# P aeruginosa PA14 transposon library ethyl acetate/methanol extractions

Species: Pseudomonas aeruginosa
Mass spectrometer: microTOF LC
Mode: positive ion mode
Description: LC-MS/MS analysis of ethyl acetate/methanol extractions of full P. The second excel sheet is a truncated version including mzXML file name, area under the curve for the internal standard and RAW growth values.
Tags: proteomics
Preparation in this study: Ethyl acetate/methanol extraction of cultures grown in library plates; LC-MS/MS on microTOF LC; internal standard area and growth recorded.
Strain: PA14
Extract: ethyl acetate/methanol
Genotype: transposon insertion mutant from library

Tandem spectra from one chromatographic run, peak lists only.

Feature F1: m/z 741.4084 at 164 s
230.113 (999), 512.283 (836), 484.290 (478), 337.224 (450), 183.151 (346), 245.127 (334), 365.214 (283), 155.082 (263), 213.086 (231), 497.323 (203), 231.104 (195), 218.136 (179), 302.147 (171), 201.140 (159), 215.124 (151), 252.142 (151), 313.209 (151), 376.160 (143), 485.291 (139), 261.783 (131), 284.138 (131), 120.079 (127)

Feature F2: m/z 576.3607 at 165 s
223.154 (999), 251.149 (728), 211.144 (606), 178.133 (457), 183.148 (390), 229.155 (368), 326.205 (281), 212.143 (134), 461.276 (134), 110.068 (119), 199.106 (117), 337.183 (117), 348.185 (117), 116.072 (114), 206.115 (114), 319.205 (107), 99.066 (104), 217.171 (94), 194.124 (89), 249.103 (89), 279.215 (87), 360.188 (85)

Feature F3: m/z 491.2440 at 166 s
376.168 (999), 245.128 (799), 201.107 (728), 217.133 (673), 229.105 (608), 120.082 (534), 263.139 (457), 116.071 (282), 104.054 (268), 328.163 (266), 181.097 (233), 377.169 (208), 358.152 (192), 218.130 (150), 246.134 (134), 153.101 (110), 330.168 (110), 84.087 (107), 105.054 (101), 132.100 (101), 184.166 (101), 300.167 (101)

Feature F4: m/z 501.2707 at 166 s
230.112 (999), 183.151 (440), 155.080 (411), 213.089 (353), 229.104 (278), 120.086 (252), 329.184 (242), 302.141 (238), 262.124 (234), 185.093 (213), 337.226 (195), 217.133 (191), 301.203 (180), 272.171 (177), 177.031 (148), 261.126 (148), 416.202 (144), 476.267 (141), 240.178 (137), 290.149 (137), 283.144 (126), 399.213 (126)

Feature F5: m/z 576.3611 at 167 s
223.157 (999), 211.145 (934), 251.153 (639), 183.150 (537), 326.212 (454), 224.159 (275), 178.137 (234), 229.160 (213), 576.354 (208), 110.074 (200), 212.150 (174), 438.735 (135), 252.155 (127), 461.285 (119), 423.109 (117), 439.292 (114), 138.073 (106), 116.069 (104), 237.135 (104), 512.265 (99), 201.131 (96), 230.120 (96)

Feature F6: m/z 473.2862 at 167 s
229.159 (999), 217.133 (468), 245.129 (188), 392.176 (104), 183.150 (102), 230.159 (97), 263.139 (97), 218.143 (78), 361.189 (76), 292.197 (75), 144.074 (71), 126.054 (69), 197.128 (67), 214.118 (67), 241.088 (65), 70.064 (63), 102.058 (63), 215.149 (60), 218.068 (60), 242.158 (60), 216.098 (58), 325.224 (58)

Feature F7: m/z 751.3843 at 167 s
263.139 (999), 489.228 (630), 261.123 (547), 197.128 (535), 233.127 (437), 326.171 (419), 166.084 (387), 169.136 (345), 360.187 (345), 490.235 (345), 461.227 (232), 264.144 (211), 374.174 (175), 209.094 (170), 136.074 (166), 342.181 (155), 262.134 (149), 181.097 (140), 512.207 (140), 423.227 (131), 462.233 (131), 393.192 (128)

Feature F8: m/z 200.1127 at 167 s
159.068 (999), 160.081 (159), 184.071 (130), 164.056 (112), 185.073 (105), 168.081 (98), 68.018 (94), 132.041 (90), 162.062 (90), 172.079 (83), 198.078 (76)

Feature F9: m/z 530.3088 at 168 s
229.157 (999), 155.083 (224), 230.158 (162), 383.229 (138), 127.090 (112), 286.177 (98), 217.135 (84), 120.083 (56), 284.139 (53), 302.153 (52), 70.067 (48), 245.129 (44), 384.231 (39), 128.088 (28), 252.140 (25), 183.150 (25), 287.182 (23), 246.127 (22), 365.216 (21), 376.224 (20)

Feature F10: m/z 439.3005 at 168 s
229.157 (999), 326.211 (853), 183.150 (402), 226.157 (195), 195.111 (153), 211.143 (147), 70.069 (120), 230.158 (119), 86.099 (113), 116.072 (110), 129.104 (110), 217.137 (96), 213.133 (76), 389.213 (72), 184.149 (67), 71.068 (60), 98.061 (58), 327.202 (58), 136.076 (53), 390.220 (51), 130.108 (50), 167.151 (47)

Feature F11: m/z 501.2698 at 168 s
230.115 (999), 233.132 (338), 155.083 (334), 229.099 (313), 184.074 (291), 183.149 (274), 337.220 (247), 213.089 (233), 136.078 (231), 365.225 (197), 252.142 (174), 261.127 (174), 301.192 (155), 217.134 (149), 371.212 (135), 240.172 (133), 120.087 (124), 137.069 (124), 387.204 (124), 133.062 (114), 408.199 (107), 484.299 (103)

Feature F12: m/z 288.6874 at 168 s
110.074 (999), 178.136 (891), 223.155 (698), 70.067 (242), 181.112 (165), 251.153 (152), 116.071 (141), 179.138 (132), 95.058 (112), 206.131 (112), 155.095 (97), 224.150 (95), 183.147 (90), 166.063 (88), 93.045 (81), 235.079 (79), 115.055 (73), 258.115 (73), 82.054 (70), 98.061 (70), 186.057 (70), 84.046 (68)

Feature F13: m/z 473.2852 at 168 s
229.158 (999), 217.134 (389), 70.068 (104), 245.131 (83), 376.217 (79), 211.143 (76), 183.147 (69), 230.154 (69), 404.722 (57), 203.116 (54), 201.120 (50), 344.220 (50), 267.174 (47), 98.067 (44), 106.076 (43), 129.114 (41), 133.062 (41), 272.167 (41), 186.127 (39), 249.061 (39), 185.163 (37), 148.080 (36)

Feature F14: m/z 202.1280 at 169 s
159.068 (999), 202.126 (692), 160.073 (117), 158.065 (81), 120.049 (78), 146.065 (70), 184.080 (65), 161.074 (61), 162.054 (59), 188.071 (57), 140.048 (55), 92.064 (52), 141.091 (50), 172.071 (50), 186.079 (48), 133.040 (44), 185.076 (44), 130.067 (43)

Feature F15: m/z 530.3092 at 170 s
229.157 (999), 155.083 (202), 127.088 (186), 230.160 (103), 284.140 (48), 70.067 (43), 120.084 (37), 217.134 (36), 302.151 (34), 274.158 (33), 183.149 (23), 383.229 (22), 376.223 (21)

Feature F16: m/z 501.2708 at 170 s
230.115 (999), 337.225 (527), 183.151 (277), 136.079 (276), 213.091 (263), 261.128 (244), 252.135 (239), 217.136 (216), 155.082 (196), 233.131 (171), 231.118 (161), 301.188 (149), 70.066 (148), 365.219 (138), 133.062 (135), 245.130 (134), 240.175 (126), 399.201 (110), 204.143 (106), 408.191 (100), 302.150 (94), 218.137 (77)

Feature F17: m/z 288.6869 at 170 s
223.156 (999), 110.072 (926), 178.135 (858), 251.147 (601), 116.070 (437), 206.129 (220), 224.159 (160), 138.063 (123), 252.148 (118), 95.060 (102), 272.166 (99), 234.122 (97), 145.055 (94), 193.139 (89), 277.089 (89), 86.091 (84), 111.077 (84), 158.062 (81), 186.091 (81), 256.142 (78), 168.089 (76), 181.117 (73)

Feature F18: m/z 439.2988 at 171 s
229.156 (999), 326.210 (601), 211.146 (236), 183.152 (177), 226.156 (158), 216.107 (139), 327.209 (132), 126.053 (115), 70.064 (107), 116.074 (105), 195.117 (105), 245.130 (78), 317.193 (64), 129.104 (62), 218.146 (62), 257.081 (62), 328.212 (62), 246.092 (61), 137.074 (59), 290.152 (57), 86.097 (56), 123.122 (56)

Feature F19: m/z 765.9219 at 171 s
229.156 (999), 155.084 (154), 594.324 (116), 530.302 (108), 337.226 (104), 365.214 (89), 302.152 (85), 127.089 (80), 183.149 (61), 531.303 (58), 261.127 (54), 376.225 (53), 233.130 (48), 252.138 (46), 399.204 (40), 230.138 (37), 120.087 (35), 532.296 (34), 303.152 (32), 512.287 (26), 595.332 (24), 217.136 (23)

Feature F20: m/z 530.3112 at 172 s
229.157 (999), 155.083 (231), 127.089 (198), 230.159 (128), 284.140 (64), 70.067 (47), 302.150 (47), 274.155 (29), 217.135 (28), 120.083 (22), 183.151 (20)

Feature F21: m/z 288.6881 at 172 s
178.134 (999), 223.157 (996), 110.074 (678), 116.073 (475), 251.149 (463), 224.155 (212), 95.062 (182), 136.073 (151), 206.136 (148), 70.067 (124), 232.162 (121), 233.137 (118), 80.056 (112), 252.138 (112), 251.076 (109), 138.070 (106), 102.096 (103), 142.084 (103), 111.070 (97), 176.074 (97), 201.085 (97), 84.081 (94)

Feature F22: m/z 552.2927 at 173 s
439.192 (999), 229.156 (501), 211.144 (232), 165.102 (211), 440.197 (177), 342.131 (148), 116.076 (125), 154.088 (116), 296.129 (110), 290.097 (104), 343.138 (101), 196.153 (96), 214.144 (93), 217.126 (93), 230.159 (93), 337.218 (93), 414.668 (93), 251.151 (90), 306.119 (90), 325.130 (90), 309.139 (87), 420.242 (87)

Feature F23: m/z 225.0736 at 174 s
179.061 (999), 207.058 (607), 208.059 (187), 153.048 (112), 180.063 (112), 181.075 (101), 178.027 (82), 197.072 (77), 212.106 (54), 196.091 (50), 182.083 (37), 102.032 (36), 129.048 (34), 172.070 (31), 152.059 (30), 170.060 (30), 101.043 (29), 171.052 (29), 209.058 (26), 138.063 (25), 130.042 (24), 160.031 (24)

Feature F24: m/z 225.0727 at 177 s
179.063 (999), 207.056 (416), 208.060 (116), 197.067 (101), 152.049 (96), 170.061 (86), 180.064 (76), 153.045 (49), 171.053 (39), 101.043 (31), 187.093 (30), 178.033 (29), 182.076 (29), 181.071 (25), 209.063 (25), 130.035 (24), 154.049 (24), 153.109 (23), 196.083 (21)

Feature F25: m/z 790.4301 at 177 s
383.230 (999), 229.156 (762), 261.122 (255), 233.126 (224), 286.178 (178), 384.235 (148), 70.067 (130), 530.295 (121), 155.082 (109), 217.132 (72), 270.147 (70), 628.347 (70), 252.129 (65), 337.224 (63), 127.086 (61), 245.129 (58), 531.304 (58), 230.157 (56), 136.078 (52), 408.193 (49), 562.257 (48), 218.136 (44)

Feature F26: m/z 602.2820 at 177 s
217.135 (999), 245.128 (440), 340.132 (342), 167.081 (254), 116.072 (195), 263.143 (149), 246.133 (130), 341.144 (111), 360.188 (105), 218.140 (101), 257.096 (88), 474.289 (72), 230.160 (64), 243.077 (56), 276.114 (50), 459.203 (50), 140.146 (48), 279.141 (48), 457.191 (48), 554.837 (48), 226.154 (47), 211.142 (45)

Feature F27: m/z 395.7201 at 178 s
136.077 (999), 217.130 (711), 70.068 (410), 245.131 (283), 246.135 (266), 155.082 (249), 261.128 (232), 218.136 (215), 120.084 (198), 233.125 (183), 302.151 (181), 286.178 (164), 127.086 (151), 237.100 (127), 263.105 (105), 337.219 (95), 230.160 (90), 363.170 (90), 257.132 (88), 284.144 (88), 160.080 (81), 121.066 (78)

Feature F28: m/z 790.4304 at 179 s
383.229 (999), 229.156 (449), 286.177 (190), 261.125 (179), 233.128 (172), 384.229 (139), 530.291 (128), 217.133 (103), 408.191 (87), 245.129 (83), 120.086 (77), 155.082 (76), 136.075 (66), 505.237 (61), 562.270 (60), 531.287 (54), 230.159 (52), 409.196 (48), 262.129 (42), 390.172 (41), 627.347 (40), 563.258 (38)

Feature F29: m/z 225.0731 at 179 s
179.060 (999), 207.055 (360), 152.053 (107), 180.063 (102), 153.044 (75), 182.085 (54), 196.097 (47), 197.071 (35), 198.080 (35), 209.063 (33), 128.051 (29), 178.977 (28), 181.071 (27), 208.058 (27), 154.065 (25), 170.062 (25), 168.073 (22)

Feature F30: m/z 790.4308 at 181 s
383.229 (999), 229.155 (549), 286.177 (265), 261.121 (245), 384.229 (124), 233.128 (115), 530.298 (102), 155.083 (100), 408.192 (89), 230.159 (89), 337.222 (83), 217.138 (75), 120.082 (67), 245.134 (66), 505.238 (58), 136.077 (56), 390.180 (50), 270.146 (49), 562.258 (46), 531.292 (44), 183.147 (36), 252.135 (36)

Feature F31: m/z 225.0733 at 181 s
179.061 (999), 207.055 (486), 181.078 (106), 152.050 (91), 171.056 (86), 180.064 (82), 225.075 (74), 208.064 (64), 165.070 (39), 197.070 (39), 179.149 (28), 154.057 (27), 92.052 (26), 130.042 (26), 195.093 (25), 128.051 (24), 178.036 (24), 198.078 (24), 148.072 (23), 196.082 (23), 97.966 (23), 153.050 (22)

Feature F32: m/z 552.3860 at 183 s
229.155 (999), 211.146 (321), 183.151 (198), 324.233 (100), 230.155 (72), 342.241 (37), 255.171 (36), 184.149 (34), 306.217 (31), 421.276 (29), 212.144 (28), 86.096 (28), 244.133 (26), 181.142 (24), 226.164 (24), 375.703 (22), 401.216 (21), 70.064 (21), 296.682 (20), 308.187 (20), 408.204 (20)

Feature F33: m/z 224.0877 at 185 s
179.060 (999), 207.056 (557), 180.065 (200), 181.076 (139), 152.049 (120), 208.058 (117), 197.070 (107), 171.055 (77), 153.046 (43), 182.079 (29), 196.088 (29), 170.062 (27), 209.063 (25)

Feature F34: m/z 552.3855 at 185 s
229.155 (999), 211.145 (542), 183.150 (151), 342.227 (68), 230.160 (68), 306.218 (67), 324.223 (62), 212.150 (53), 184.151 (52), 552.378 (43), 126.061 (40), 439.286 (36), 308.210 (35), 70.067 (33), 155.159 (32), 231.160 (31), 354.153 (28), 98.098 (28), 313.142 (27), 337.230 (27), 138.093 (25), 169.879 (24)

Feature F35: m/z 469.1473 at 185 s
246.063 (999), 247.059 (152), 347.741 (127), 177.065 (122), 264.078 (107), 198.078 (101), 227.152 (96), 291.011 (94), 353.146 (91), 211.096 (86), 253.121 (84), 255.102 (79), 244.169 (76), 300.128 (76), 228.152 (74), 156.089 (66), 248.072 (66), 328.173 (66), 417.126 (66), 139.054 (63), 312.094 (63), 138.071 (61)

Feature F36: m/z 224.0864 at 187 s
179.061 (999), 180.064 (448), 207.055 (364), 170.061 (148), 152.050 (145), 153.048 (114), 208.058 (95), 178.033 (91), 197.068 (81), 120.049 (49), 181.069 (42), 209.008 (37), 128.044 (36), 176.929 (34), 182.079 (33), 206.060 (30), 105.035 (27), 177.150 (27), 171.069 (23)

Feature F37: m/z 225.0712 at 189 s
179.061 (999), 178.034 (547), 207.057 (330), 180.062 (220), 120.047 (115), 225.067 (102), 150.038 (98), 197.072 (84), 208.050 (84), 181.074 (74), 152.048 (73), 153.041 (71), 131.047 (46), 129.039 (45), 130.045 (43), 151.026 (43), 170.053 (42), 159.073 (41), 169.074 (39), 130.981 (34), 178.176 (28), 209.072 (27)

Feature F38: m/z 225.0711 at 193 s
179.060 (999), 207.057 (374), 178.032 (150), 208.055 (94), 154.049 (92), 128.051 (87), 197.070 (84), 152.058 (83), 180.064 (76), 110.098 (45), 153.054 (45), 189.990 (41), 65.039 (39), 159.065 (36), 131.040 (30)

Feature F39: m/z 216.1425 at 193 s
216.139 (999), 159.066 (741), 160.072 (221), 172.073 (149), 120.044 (78), 161.078 (69), 184.083 (63), 185.067 (61), 145.055 (58), 118.069 (56), 148.033 (56), 168.081 (54), 130.061 (52), 183.078 (52), 186.057 (45)

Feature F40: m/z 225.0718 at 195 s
179.062 (999), 207.055 (342), 180.064 (186), 197.070 (83), 128.051 (56), 153.046 (53), 198.069 (53), 152.050 (49), 208.065 (49), 120.049 (45), 178.033 (37), 181.072 (37), 158.062 (34), 137.002 (30), 102.032 (26)

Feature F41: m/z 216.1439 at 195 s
216.141 (999), 159.068 (916), 172.077 (172), 145.055 (117), 130.066 (81), 144.081 (76), 158.062 (74), 146.062 (66), 160.067 (64), 174.083 (57), 173.076 (49), 163.037 (45), 198.087 (42)

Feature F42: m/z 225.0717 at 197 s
179.062 (999), 180.064 (502), 207.055 (303), 152.048 (208), 208.056 (154), 171.050 (111), 197.072 (103), 146.054 (71), 153.045 (69), 170.062 (43), 185.952 (43), 120.051 (35), 130.042 (29), 159.065 (29), 147.042 (28), 181.056 (27)

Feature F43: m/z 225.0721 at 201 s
179.061 (999), 207.056 (364), 180.063 (139), 152.052 (105), 197.072 (71), 153.047 (62), 208.057 (60), 159.070 (46), 171.058 (46), 170.060 (44), 128.050 (42)

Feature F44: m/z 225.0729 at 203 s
179.062 (999), 207.056 (364), 180.063 (165), 152.051 (73), 197.071 (62), 208.061 (50), 153.046 (34), 171.056 (30), 170.060 (27), 181.071 (20)

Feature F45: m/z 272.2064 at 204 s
159.068 (999), 270.188 (800), 184.070 (619), 172.075 (500), 158.056 (466), 186.091 (290), 160.070 (284), 185.079 (227), 180.071 (210), 163.086 (182), 228.142 (165), 253.049 (148), 140.977 (142), 175.063 (142), 170.062 (136), 142.069 (131), 219.022 (125), 173.076 (119), 226.058 (119), 162.078 (114), 188.067 (108), 225.139 (108)

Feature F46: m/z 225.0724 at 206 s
179.060 (999), 207.056 (363), 180.064 (213), 197.073 (105), 208.058 (83), 171.055 (60), 152.052 (46), 153.050 (32), 178.059 (24)

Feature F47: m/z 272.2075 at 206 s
159.068 (999), 270.186 (671), 184.074 (469), 160.074 (280), 172.080 (280), 175.060 (248), 173.073 (145), 185.083 (127), 186.087 (108), 144.043 (100), 229.164 (89), 200.101 (83), 157.078 (78), 168.089 (78), 148.072 (73), 130.064 (70), 147.065 (70), 198.091 (65), 239.132 (65), 162.054 (62), 158.043 (54), 169.082 (54)

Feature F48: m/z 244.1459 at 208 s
159.067 (999), 158.061 (482), 160.072 (231), 172.077 (208), 173.081 (177), 175.060 (168), 212.107 (151), 198.090 (143), 242.150 (128), 216.107 (117), 131.069 (114), 210.096 (114), 176.070 (103), 202.081 (103), 116.048 (100), 174.052 (100), 197.083 (94), 89.038 (91), 130.064 (91), 185.083 (91), 186.083 (91), 105.041 (89)

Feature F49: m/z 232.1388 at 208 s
175.064 (999), 146.061 (252), 147.066 (243), 159.075 (212), 176.066 (199), 160.072 (146), 186.068 (121), 189.071 (106), 230.153 (89), 188.072 (85), 133.054 (82), 161.057 (74), 128.051 (72), 88.024 (68), 150.197 (61), 104.050 (40), 174.050 (40)

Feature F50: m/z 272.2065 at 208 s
159.068 (999), 270.189 (623), 184.074 (401), 172.073 (263), 187.092 (211), 160.072 (187), 256.164 (176), 185.083 (154), 168.079 (138), 173.086 (119), 176.062 (100), 142.061 (95), 161.081 (95), 162.062 (95), 116.055 (89), 174.075 (87), 227.173 (87), 146.066 (81), 217.118 (79), 217.242 (73), 186.091 (70), 170.062 (68)

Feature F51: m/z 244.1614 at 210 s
244.164 (999), 159.065 (630), 172.079 (360), 184.078 (243), 185.079 (208), 212.113 (128), 160.075 (117), 198.089 (89), 132.966 (84), 146.070 (75), 147.073 (75), 154.073 (75), 105.048 (68), 116.055 (65), 156.092 (65), 79.056 (63), 242.153 (61), 120.086 (58), 176.065 (56), 182.096 (56), 173.084 (51), 175.069 (49)

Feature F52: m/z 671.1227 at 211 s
347.050 (999), 246.002 (239), 348.048 (149), 303.060 (89), 349.052 (68), 191.037 (56), 269.073 (54), 381.266 (51), 257.071 (45), 168.009 (41), 214.032 (36), 304.050 (32), 247.084 (31), 424.658 (30), 354.237 (27), 127.986 (26), 248.004 (26), 347.681 (26), 206.793 (24), 248.096 (24), 350.038 (24), 243.061 (21)

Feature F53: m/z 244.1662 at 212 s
244.166 (999), 159.068 (921), 172.076 (341), 184.076 (281), 174.059 (219), 175.066 (134), 186.087 (125), 187.055 (120), 158.056 (118), 242.161 (116), 185.081 (112), 173.085 (107), 198.096 (98), 147.058 (89), 172.841 (76), 145.063 (74), 183.065 (71), 160.078 (69), 153.070 (65), 170.054 (62), 196.083 (58), 162.062 (54)

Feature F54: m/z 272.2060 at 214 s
270.185 (999), 159.069 (859), 172.075 (730), 184.077 (511), 185.079 (417), 198.092 (171), 160.069 (163), 156.089 (151), 186.077 (151), 168.085 (120), 188.073 (120), 175.066 (114), 99.048 (94), 168.015 (91), 173.074 (91), 200.074 (83), 161.078 (80), 146.093 (77), 170.054 (77), 145.055 (68), 178.050 (68), 199.102 (68)

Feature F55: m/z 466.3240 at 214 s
337.255 (999), 412.286 (564), 319.247 (504), 413.285 (331), 338.257 (281), 158.081 (274), 199.146 (252), 309.252 (247), 213.164 (240), 209.137 (219), 227.145 (190), 320.243 (185), 229.159 (180), 198.114 (161), 295.226 (146), 171.111 (137), 183.121 (135), 215.183 (132), 267.168 (130), 255.209 (122), 187.157 (115), 225.165 (115)

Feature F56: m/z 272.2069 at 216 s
272.203 (999), 270.187 (379), 159.069 (377), 172.077 (371), 184.076 (301), 185.080 (222), 186.089 (118), 160.072 (113), 175.062 (90), 158.054 (67), 188.076 (62), 155.071 (61), 198.087 (47), 174.055 (43), 95.079 (37), 173.081 (34), 183.081 (34), 242.158 (33), 212.097 (32), 199.093 (31), 147.072 (30), 167.066 (29)

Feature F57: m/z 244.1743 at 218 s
244.171 (999), 159.070 (426), 172.076 (135), 160.071 (128), 175.066 (84), 185.082 (82), 242.155 (78), 184.083 (55), 146.057 (53), 173.083 (46), 130.066 (33), 158.064 (31), 186.085 (27), 176.065 (24), 128.044 (19), 121.045 (17), 189.080 (17), 172.950 (16), 162.062 (16), 161.090 (14), 205.886 (14), 140.055 (12)

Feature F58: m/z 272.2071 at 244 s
270.187 (999), 159.069 (875), 184.077 (657), 172.077 (489), 185.082 (469), 186.089 (229), 173.081 (128), 160.073 (114), 168.080 (100), 175.063 (86), 158.062 (76), 198.094 (69), 187.098 (53), 176.065 (40), 199.097 (35), 130.066 (32), 188.070 (30), 174.064 (30), 157.078 (30), 183.066 (29), 226.123 (28), 146.060 (27)

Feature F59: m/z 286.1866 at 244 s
175.062 (999), 159.068 (943), 184.077 (654), 198.093 (548), 183.069 (341), 158.062 (240), 162.054 (238), 172.073 (187), 212.112 (179), 174.057 (167), 187.056 (162), 226.124 (143), 176.068 (132), 199.100 (129), 188.072 (124), 185.087 (115), 214.111 (114), 146.057 (112), 200.107 (99), 202.086 (98), 170.063 (91), 224.098 (91)

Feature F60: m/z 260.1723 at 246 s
175.064 (999), 188.071 (281), 147.068 (231), 176.068 (186), 146.061 (143), 186.058 (72), 189.075 (60), 159.069 (48), 130.066 (34), 258.175 (31), 162.056 (31), 172.078 (29), 148.073 (22)
